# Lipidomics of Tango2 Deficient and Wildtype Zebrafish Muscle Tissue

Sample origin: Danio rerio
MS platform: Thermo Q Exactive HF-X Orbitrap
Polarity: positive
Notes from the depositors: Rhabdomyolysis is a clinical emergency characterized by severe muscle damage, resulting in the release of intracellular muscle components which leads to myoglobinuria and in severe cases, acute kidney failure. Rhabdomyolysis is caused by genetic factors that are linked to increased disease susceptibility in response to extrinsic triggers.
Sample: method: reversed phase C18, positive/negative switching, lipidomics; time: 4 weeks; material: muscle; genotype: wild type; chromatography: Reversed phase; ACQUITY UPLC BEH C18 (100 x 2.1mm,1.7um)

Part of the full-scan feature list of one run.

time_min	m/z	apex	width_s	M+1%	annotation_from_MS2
11.17	862.6330	5.9e8	6	54
11.17	1588.1333	1.6e8	5	106
11.19	800.6171	7.2e8	9	50	C45H87NO8P+
11.19	838.6326	3.1e8	6	55
11.19	770.5703	1.9e8	9	47	C43H81NO8P+
11.22	629.5510	8.5e7	8	45
11.26	752.5598	2.1e8	6	49
11.26	782.5693	7.5e7	8	44	C42H82NNaO8P+
11.28	732.5549	9.1e7	7	43	C40H79NO8P+
11.28	591.5351	7.3e7	7	43	C38H71O4+
11.30	772.6217	2.8e8	14	50	C44H87NO7P+
11.30	856.6435	2.2e8	6	55
11.30	850.6324	1.2e8	8	55	C49H88NO8P [M+H]+
11.30	702.5439	8.9e7	8	41	C39H77NO7P+
11.36	814.6326	9.9e8	15	51	PC 38:2, C46H88NO8P [M+H]+
11.36	820.5853	7.9e7	8	52
11.38	762.6011	2.7e9	8	47	C42H85NO8P+
11.38	760.6223	1.2e8	8	-	C43H87NO7P+
11.38	1524.1958	1.0e8	6	89
11.40	1550.2115	6.3e8	6	95
11.40	822.6375	1.9e8	8	53	PC O-40:5, C48H88NO7P [M+H]+
11.40	1602.2413	1.1e8	9	103
11.43	788.6169	1.0e10	9	50	C44H87NO8P+
11.43	1576.2273	1.3e9	6	99
11.45	785.6538	3.2e8	9	48	C45H90N2O6P+
11.47	810.5987	1.1e8	14	48
11.47	385.2738	8.9e7	6	28	C25H37O3+
11.49	992.7111	3.3e8	6	66	C60H98NO8P [M+H]+
11.49	816.6441	2.4e8	7	42
11.51	811.6695	7.2e8	5	53	C47H92N2O6P+
11.51	759.6382	5.5e8	8	-	C43H87N2O6P [M+H]+
11.51	814.5957	3.3e8	6	50
11.51	778.5754	3.0e8	6	49	C45H81NO7P+
11.51	840.6483	2.7e8	9	51
11.51	673.5769	2.0e8	6	49
11.51	876.6484	2.0e8	6	58
11.53	761.6271	1.0e8	6	-
11.53	548.5405	9.6e7	6	41	Cer 36:1;O2, C36H71NO3 [M+H-H2O]+
11.53	890.6637	8.8e7	10	58	C52H93NO8P+
11.57	1018.7276	6.0e9	6	69
11.57	1040.7088	9.5e7	6	71
11.59	570.5475	1.5e8	6	38
11.59	346.3333	7.5e7	8	21
11.61	605.5509	4.9e8	8	42	C39H73O4+
11.61	746.5701	4.8e8	8	46
11.61	1492.1335	8.2e7	5	96
11.64	864.6483	1.2e8	8	57	PC 42:5, C50H90NO8P [M+H]+
11.66	823.6699	3.4e8	5	50
11.66	799.6693	2.4e8	14	53	SM 41:2;O2, C46H91N2O6P [M+H]+
11.66	866.6637	2.3e8	13	51
11.66	686.5724	2.1e8	6	46	C43H76NO5+
11.66	669.5459	1.6e8	6	46
11.66	341.3052	1.4e8	6	23	C21H41O3+
11.66	892.6790	7.7e7	9	59	C52H95NO8P+
11.68	691.5277	1.1e8	6	46
11.68	385.2740	8.0e7	8	25
11.70	774.6562	7.0e7	5	-
11.72	797.6543	2.0e8	8	50	C46H90N2O6P+
11.72	565.5673	1.1e8	9	40
11.72	831.6960	7.6e7	8	51
11.74	802.6330	7.9e8	9	50	C45H89NO8P+
11.74	776.6170	4.2e8	6	48	C43H87NO8P+
11.77	916.6801	3.1e8	7	60	C54H94NO8P [M+H]+
11.77	772.6224	1.1e8	6	-
11.83	773.6546	6.1e8	7	-
11.83	890.6644	2.3e8	7	59	C52H93NO8P+
11.83	748.6220	1.4e8	7	44	PC O-34:0, C42H86NO7P [M+H]+
11.85	774.6399	1.7e9	5	44	PC O-36:1, C44H88NO7P [M+H]+
11.85	798.6011	2.0e8	7	50
11.85	828.6489	1.4e8	8	54	C47H91NO8P+
11.90	662.5725	1.5e8	7	42	C41H76NO5+
11.90	645.5459	1.3e8	7	49
11.90	341.3054	1.1e8	7	23	C21H41O3+
11.90	667.5280	1.1e8	7	47
11.94	577.5197	3.5e8	8	41	C37H69O4+
11.94	339.2896	3.1e8	7	23	C21H39O3+
11.94	313.2738	1.9e8	7	21
11.94	603.5354	1.9e8	8	44	C39H72O5 [M+H-H2O]+
11.94	617.5123	1.3e8	7	42
11.94	612.5569	1.2e8	7	39	DG 34:1, C37H70O5 [M+NH4]+
11.94	551.5041	8.8e7	7	38
11.94	638.5725	8.3e7	8	46	C39H76NO5+
11.94	643.5279	7.2e7	9	45
11.96	730.5752	2.2e8	7	46	C41H81NO7P+
12.01	842.6641	6.9e8	8	55	C48H92NO8P [M+H]+
12.01	479.1515	8.0e7	147	32
12.03	816.6485	1.3e9	8	52	C46H90NO8P [M+H]+
12.03	811.6696	1.2e8	7	52	SM 42:3;O2, C47H91N2O6P [M+H]+
12.05	1020.7426	1.1e9	8	68	C62H103NO8P+
12.05	790.6325	7.0e8	7	50	C44H89NO8P+
12.07	670.6345	7.8e7	8	43
12.07	871.5738	6.6e7	7	61
12.10	813.6852	2.6e9	7	53	SM 42:2;O2, C47H93N2O6P [M+H]+
12.10	868.6795	5.5e8	8	55	C50H94NO8P [M+H]+
12.10	835.6666	1.1e8	7	52
12.10	819.6952	6.7e7	13	56
12.12	839.7011	1.0e8	6	57	C49H95N2O6P [M+H]+
12.12	904.6796	8.9e7	6	59	C53H95NO8P+
12.12	602.5875	6.8e7	6	45	Cer 40:2;O2, C40H77NO3 [M+H-H2O]+
12.14	1046.7585	3.9e8	6	71
12.14	894.6946	1.7e8	12	57	C52H96NO8P [M+H]+
12.14	385.2739	7.2e7	6	30	C25H37O3+
12.16	787.6698	2.1e9	8	50
12.16	809.6510	9.2e7	6	49
12.16	782.6515	8.6e7	8	56	HexCer 40:2;O2, C46H87NO8 [M+H]+
12.18	858.6612	1.2e8	5	58
12.18	628.6033	8.8e7	8	43	Cer 42:3;O2, C42H79NO3 [M+H-H2O]+
12.18	918.6950	8.2e7	8	55	C54H96NO8P [M+H]+
12.20	892.6794	1.0e8	7	56	C52H95NO8P+
12.20	576.5720	7.3e7	6	41
12.22	792.6725	7.8e7	7	67
12.27	827.7011	1.6e8	15	55
12.29	856.6798	1.1e8	9	56	C49H94NO8P [M+H]+
12.29	766.6567	7.6e7	7	50	C46H89NO8 [M+H-H2O]+
12.31	868.6811	2.0e8	8	55	PC 42:3, C50H94NO8P [M+H]+
12.31	815.7011	1.6e8	7	50
12.31	647.5618	1.4e8	7	45
12.33	830.6646	2.1e8	9	50	PC 39:1, C47H92NO8P [M+H]+
12.33	804.6491	2.1e8	5	49
12.33	825.6861	1.7e8	7	54	C48H94N2O6P+
12.33	944.7109	7.2e7	7	62
12.36	946.7248	1.0e8	7	58
12.36	684.6507	8.7e7	7	46
12.36	666.6401	7.9e7	8	50
12.38	789.6853	1.3e8	7	52	SM 40:0;O2, C45H93N2O6P [M+H]+
12.40	918.6954	1.7e8	7	61	C54H96NO8P [M+H]+
12.45	801.6856	1.0e9	7	51
12.51	860.6775	4.9e8	7	62
12.51	595.4727	9.6e7	7	43	C39H63O4+
12.56	870.6958	1.2e9	7	55	C50H96NO8P [M+H]+
12.56	886.6929	4.6e8	8	65	C57H88O6 [M+NH4]+
12.56	605.5508	9.3e7	9	47	C39H74O5 [M+H-H2O]+
12.58	1048.7739	1.2e8	7	70	C64H106NO8P [M+H]+
12.60	818.6642	3.4e8	7	50	C46H92NO8P [M+H]+
12.62	844.6800	9.4e8	8	55	PC 40:1, C48H94NO8P [M+H]+
12.65	841.7168	2.9e8	7	56	C49H98N2O6P+
12.65	896.7107	2.1e8	8	56
12.65	698.6661	7.0e7	7	46	C43H87NO5 [M+H]+
12.71	630.6187	4.1e8	7	47	C42H80NO2+
12.71	648.6291	9.0e7	7	45
12.73	815.7007	1.7e9	7	53
12.73	862.6926	6.5e8	8	60
12.73	912.7087	3.6e8	8	66	C59H94NO6+
12.73	810.6847	1.5e8	5	54
12.73	837.6805	1.2e8	16	-
12.73	567.4410	1.0e8	7	41	C37H59O4+
12.73	845.6673	8.2e7	5	59
12.73	867.6481	6.5e7	8	55
12.76	264.2687	8.3e7	9	18	C18H34N+
12.76	912.7653	6.5e7	21	66
12.78	604.6030	2.8e8	7	44	Cer 40:1;O2, C40H79NO3 [M+H-H2O]+
12.82	884.7088	6.6e7	8	61
12.84	794.6874	1.2e8	7	48	C48H93NO8 [M+H-H2O]+
12.87	888.7085	2.9e9	8	64
12.87	593.4568	3.8e8	7	42
12.87	871.6818	3.5e8	5	65
12.87	893.6635	1.8e8	8	62
12.87	836.6766	1.6e8	17	-	TG 50:8, C53H86O6 [M+NH4]+
12.87	909.6378	8.7e7	8	61
12.87	832.6793	8.2e7	7	49	PC 39:0, C47H94NO8P [M+H]+
12.89	938.7242	3.4e8	7	70	C61H92O6 [M+NH4]+
12.89	858.6950	1.7e8	7	55	C49H96NO8P [M+H]+
12.93	988.7392	8.6e7	7	74
12.96	876.7079	1.3e8	23	61	TG 53:9, C56H90O6 [M+NH4]+
12.96	269.2265	7.3e7	7	22
12.98	812.6767	2.0e8	11	57	C51H90NO6+
12.98	829.7163	1.4e8	12	56
13.02	914.7241	1.5e9	7	66	C59H96NO6+
13.02	897.6975	1.3e8	8	-
13.02	619.4724	1.2e8	7	48
13.02	919.6793	1.1e8	7	61
13.02	824.6749	7.3e7	12	56
13.05	618.6187	1.5e8	5	46
13.07	898.7280	3.5e8	5	58
13.07	964.7396	2.6e8	7	70
13.07	850.6926	1.0e8	16	58	C54H88O6 [M+NH4]+
13.09	1014.7553	1.3e8	5	72	C67H100NO6+
13.12	872.7107	7.6e8	7	-
13.12	846.6953	1.6e8	7	-	C48H96NO8P [M+H]+
13.12	569.4566	1.0e8	12	43
13.14	847.6825	1.0e8	11	58
13.14	888.7645	7.3e7	16	63
13.16	890.7235	5.9e9	9	63
13.16	595.4719	1.5e9	7	43	C39H63O4+
13.16	873.6978	8.4e8	7	59
13.16	895.6786	2.5e8	9	63
13.16	911.6522	9.0e7	11	65
13.21	940.7390	6.3e8	11	67	C61H98NO6+
13.23	990.7551	2.3e8	9	76	C65H96O6 [M+NH4]+
13.23	826.6920	1.1e8	16	67	TG 49:6, C52H88O6 [M+NH4]+
13.23	658.6496	6.7e7	7	53	Cer 44:2;O2, C44H85NO3 [M+H-H2O]+
13.25	593.4565	1.9e8	9	42	C39H61O4+
13.25	1040.7706	1.4e8	7	71
13.25	843.7321	1.2e8	7	55	C49H99N2O6P [M+H]+
13.27	621.4879	1.3e8	16	44
13.30	632.6341	3.1e8	7	48	Cer 42:1;O2, C42H83NO3 [M+H-H2O]+
13.34	852.7081	6.0e8	9	61	TG 51:7, C54H90O6 [M+NH4]+
13.34	835.6817	6.9e7	8	59
13.34	557.4566	6.7e7	12	43	C36H61O4+
13.36	864.7082	1.2e9	8	61	TG 52:8, C55H90O6 [M+NH4]+
13.36	599.5037	2.1e8	7	44
13.36	814.6923	2.0e8	12	60	TG 48:5, C51H88O6 [M+NH4]+
13.36	886.7257	1.1e8	8	55	PC 43:1, C51H100NO8P [M+H]+
13.36	565.4254	8.4e7	7	41
13.36	869.6637	7.4e7	8	60
13.36	902.7236	6.7e7	22	-	C58H96NO6+
13.39	838.6923	4.4e8	8	61
13.39	899.7127	1.3e8	13	64
13.39	921.6943	9.1e7	7	61
13.41	916.7395	1.6e9	8	65
13.43	966.7553	4.7e8	7	75	C63H100NO6+
13.43	878.7238	3.8e8	15	57
13.48	866.7239	2.7e9	9	60	C55H92O6 [M+NH4]+
13.48	840.7081	1.2e9	11	59	TG 50:6, C53H90O6 [M+NH4]+
13.48	571.4724	5.7e8	8	39	C37H63O4+
13.48	849.6973	3.6e8	9	62	C55H92O6 [M+H]+
13.48	545.4568	2.6e8	7	38
13.48	823.6817	1.6e8	11	59
13.48	871.6790	1.3e8	8	58
13.52	892.7396	5.5e9	15	63	TG 54:8, C57H94O6 [M+NH4]+
13.52	597.4880	1.0e9	8	42	C39H65O4+
13.52	875.7128	7.7e8	14	61
13.52	595.4725	6.7e8	12	44	C39H63O4+
13.52	897.6945	2.0e8	15	61	C57H94O6 [M+Na]+
13.52	926.7607	6.8e7	5	57	PC 46:2, C54H104NO8P [M+H]+
13.57	942.7552	7.9e8	11	66	C61H96O6 [M+NH4]+
13.57	567.4412	1.1e8	7	42	C37H59O4+
13.57	925.7284	7.1e7	9	-
13.59	992.7711	4.8e8	5	70	C65H98O6 [M+NH4]+
13.59	900.7435	2.4e8	7	-	C52H102NO8P [M+H]+
13.59	647.5035	8.0e7	8	53
13.61	854.7238	8.5e8	13	59	TG 51:6, C54H92O6 [M+NH4]+
13.61	559.4724	1.8e8	12	38	C36H63O4+
13.61	837.6974	1.1e8	12	63	C54H93O6+
13.63	904.7396	1.8e8	15	60	TG 55:9, C58H94O6 [M+NH4]+
13.66	593.4567	3.7e8	7	44
13.70	863.7128	1.5e8	11	-
13.72	880.7396	1.1e9	11	63	TG 53:7, C56H94O6 [M+NH4]+
13.72	585.4880	2.0e8	9	43	C38H65O4+
13.72	828.7083	1.5e8	17	61	TG 49:5, C52H90O6 [M+NH4]+
13.75	994.7866	1.3e8	7	-	TG 62:13, C65H100O6 [M+NH4]+
13.75	930.7550	1.2e8	11	66	C60H100NO6+
13.75	621.4881	9.6e7	11	-
13.77	816.7082	6.1e8	8	56
13.77	790.6926	2.0e8	7	55
13.77	521.4569	9.2e7	7	36	C33H61O4+
13.79	918.7553	2.4e9	8	67
13.79	901.7281	2.1e8	8	65
13.79	619.4725	1.2e8	7	40
13.79	923.7109	1.0e8	8	67
13.81	842.7239	1.2e9	9	59	TG 50:5, C53H92O6 [M+NH4]+
13.81	968.7713	3.4e8	8	73	C63H102NO6+
13.81	547.4727	1.7e8	8	39	C35H63O4+
13.81	545.4569	1.3e8	11	36
13.81	623.5038	1.1e8	20	46
13.84	943.7588	2.9e8	5	-
13.84	825.6976	1.4e8	9	58	C53H93O6+
13.84	873.6946	8.3e7	20	58
13.88	899.7108	1.4e8	13	63
13.90	894.7554	6.7e9	11	64
13.90	599.5037	1.2e9	9	44
13.90	877.7286	8.9e8	9	62
13.93	868.7397	3.8e9	15	61	TG 52:6, C55H94O6 [M+NH4]+
13.93	595.4725	8.5e8	9	43
13.93	573.4881	7.3e8	13	40
13.93	851.7130	5.1e8	9	61
13.95	944.7708	8.6e8	11	69	TG 58:10, C61H98O6 [M+NH4]+
13.95	927.7434	7.1e7	12	72
13.97	994.7868	2.4e8	8	69	TG 62:13, C65H100O6 [M+NH4]+
13.97	863.6910	1.5e8	7	65
13.99	968.7712	4.0e8	7	68
13.99	903.7435	1.5e8	16	-
13.99	625.5194	9.3e7	15	44	C41H69O4+
13.99	804.7082	8.5e7	15	56	TG 47:3, C50H90O6 [M+NH4]+
14.01	906.7552	2.2e8	13	60	C58H96O6 [M+NH4]+
14.01	621.4882	1.1e8	13	-
14.04	559.4726	8.6e7	12	39
14.06	882.7554	1.7e9	11	66	TG 53:6, C56H96O6 [M+NH4]+
14.06	856.7397	1.0e9	12	60	TG 51:5, C54H94O6 [M+NH4]+
14.06	587.5038	3.2e8	9	44
14.06	865.7292	2.1e8	11	73
14.06	839.7131	1.1e8	12	65	C54H94O6 [M+H]+
14.06	561.4882	1.1e8	12	41	C36H65O4+
14.06	585.4881	9.6e7	12	44	C38H65O4+
14.08	830.7239	3.3e8	15	58	TG 49:4, C52H92O6 [M+NH4]+
14.08	932.7711	2.7e8	9	68	C60H98O6 [M+NH4]+
14.08	557.4568	7.6e7	9	48
14.13	920.7705	1.7e9	15	66	C59H102NO6+
14.13	908.7709	2.9e8	27	62	TG 55:7, C58H98O6 [M+NH4]+
14.13	971.7901	1.6e8	16	-
14.13	792.7083	1.5e8	7	59
14.13	904.7474	1.0e8	16	-
14.15	547.4727	1.5e8	9	38
14.17	875.7110	7.6e7	17	64
14.19	844.7395	2.3e9	8	58	TG 50:4, C53H94O6 [M+NH4]+
14.19	818.7238	5.1e8	13	57
14.19	571.4725	4.5e8	8	45	C35H64NaO4+
14.19	549.4883	3.1e8	8	41	C35H65O4+
14.19	545.4569	2.0e8	8	42
14.19	827.7131	2.0e8	8	61
14.22	523.4726	7.6e7	8	36	C33H63O4+
14.24	896.7710	5.0e9	13	63
14.24	597.4882	8.2e8	11	42	C39H65O4+
14.24	879.7443	5.7e8	13	68	C57H98O6 [M+H]+
14.26	870.7554	4.0e9	15	60	C55H100NO6+
14.26	946.7867	7.4e8	12	64
14.26	575.5039	4.6e8	13	43
14.26	853.7286	4.3e8	15	59
14.28	647.5040	6.6e7	8	46	C41H68NaO4+
14.30	623.5039	1.4e8	9	44
14.30	905.7590	1.2e8	17	68
14.33	559.4725	1.8e8	12	41	C34H64NaO4+
14.33	972.8021	1.5e8	13	69	TG 60:10, C63H102O6 [M+NH4]+
14.33	806.7238	7.9e7	15	57	TG 47:2, C50H92O6 [M+NH4]+
14.35	832.7395	6.3e8	12	60	TG 49:3, C52H94O6 [M+NH4]+
14.35	595.4724	1.8e8	8	44
14.35	537.4883	9.7e7	12	37	C34H65O4+
14.35	901.7260	9.4e7	20	66
14.37	561.4884	6.9e7	13	42
14.39	884.7708	1.8e9	11	60
14.39	858.7553	1.6e9	12	60	TG 51:4, C54H96O6 [M+NH4]+
14.39	841.7288	1.2e8	13	64	C54H97O6+
14.39	996.8023	1.1e8	7	77
14.42	585.4880	2.0e8	9	43
14.42	563.5038	1.8e8	12	41	C36H67O4+
14.42	974.8180	1.4e8	9	68	TG 60:9, C63H104O6 [M+NH4]+
14.44	910.7864	3.3e8	12	65	TG 55:6, C58H100O6 [M+NH4]+
14.44	934.7866	2.4e8	11	64	C60H100O6 [M+NH4]+
14.44	950.7905	2.3e8	5	33
14.44	589.5195	1.8e8	11	41	C38H69O4+
14.44	587.5038	1.6e8	12	42	C38H67O4+
14.44	867.7442	1.5e8	11	-
14.44	998.8168	8.6e7	8	67
14.46	922.7860	1.2e9	19	66	C59H104NO6+
14.48	794.7237	2.3e8	5	62
14.48	521.4569	1.3e8	7	38	C33H61O4+
14.51	846.7553	1.9e9	15	59	TG 50:3, C53H96O6 [M+NH4]+
14.51	820.7394	6.4e8	9	53	TG 48:2, C51H94O6 [M+NH4]+
14.51	549.4882	3.8e8	8	38	C35H65O4+
14.51	547.4724	2.5e8	8	35	C35H63O4+
14.51	523.4728	1.0e8	8	37
14.53	601.5189	7.1e8	8	43
14.53	575.5037	7.0e8	9	41
14.55	903.7419	9.2e7	20	60	C57H100O6 [M+Na]+
14.57	898.7864	6.0e9	11	62	TG 54:5, C57H100O6 [M+NH4]+
14.57	599.5037	1.8e9	9	43
14.57	881.7596	4.9e8	11	67
14.59	872.7708	5.9e9	11	61
14.59	855.7443	4.8e8	9	64
14.59	877.7260	6.7e7	17	64
14.62	573.4881	9.5e8	12	41
14.62	577.5194	6.7e8	11	42	C37H69O4+
14.62	829.7286	1.2e8	9	62
14.64	552.5073	1.2e8	9	17
14.64	649.5196	7.1e7	9	49
14.66	948.8022	4.9e8	13	68
14.66	597.4881	1.4e8	12	43
14.68	625.5195	1.2e8	15	-	C41H70O5 [M+H-H2O]+
14.71	563.5041	1.8e8	12	39
14.71	808.7397	1.5e8	11	54
14.73	860.7711	1.9e9	11	60	C54H102NO6+
14.73	834.7553	5.4e8	12	56	TG 49:2, C52H96O6 [M+NH4]+
14.73	587.5038	4.3e8	11	46	C38H67O4+
14.73	936.8023	3.0e8	9	66	C60H102O6 [M+NH4]+
14.73	565.5196	1.9e8	11	41	C36H69O4+
14.73	843.7445	9.4e7	11	-
14.73	537.4883	8.6e7	12	39	C34H65O4+
14.73	844.7450	8.1e7	11	-
14.73	369.3518	6.5e7	8	26	C27H45+
14.75	924.8015	9.1e8	16	66	C59H106NO6+
14.75	561.4882	2.1e8	12	39	C36H65O4+
14.75	589.5195	1.9e8	12	42
14.75	952.8125	1.4e8	9	-
14.75	907.7744	1.0e8	15	-
14.77	886.7867	2.2e9	11	63	TG 53:4, C56H100O6 [M+NH4]+
14.77	912.8017	5.1e8	11	60	TG 55:5, C58H102O6 [M+NH4]+
14.77	591.5352	2.7e8	11	43	C38H71O4+
14.77	869.7602	1.6e8	11	-
14.77	891.7414	7.0e7	9	70
14.77	613.5192	6.7e7	11	41	C38H70NaO4+
14.80	962.8175	6.8e7	11	65	TG 59:8, C62H104O6 [M+NH4]+
14.84	829.7989	2.6e8	7	56
14.84	570.5476	1.7e8	7	32
14.86	822.7550	9.3e8	7	57	TG 48:1, C51H96O6 [M+NH4]+
14.86	603.5348	8.2e8	12	45	C39H71O4+
14.86	549.4881	7.2e8	8	40	C35H65O4+
14.86	523.4724	2.1e8	8	41
14.88	601.5194	1.6e9	13	41	C39H69O4+
14.88	577.5192	1.0e9	9	40
14.88	796.7394	1.3e8	8	64	TG 46:0, C49H94O6 [M+NH4]+
14.88	879.7418	8.4e7	19	58
14.91	874.7865	5.0e9	12	61
14.91	848.7709	2.4e9	11	60	TG 50:2, C53H98O6 [M+NH4]+
14.91	575.5037	1.5e9	11	39	C37H67O4+
14.93	551.5040	4.5e8	8	38
14.95	926.8173	8.0e8	19	61	TG 56:5, C59H104O6 [M+NH4]+
14.95	627.5350	1.8e8	12	51
14.97	900.8021	4.4e9	13	63
14.97	599.5039	4.9e8	8	46
14.97	883.7754	3.3e8	8	69	C57H102O6 [M+H]+
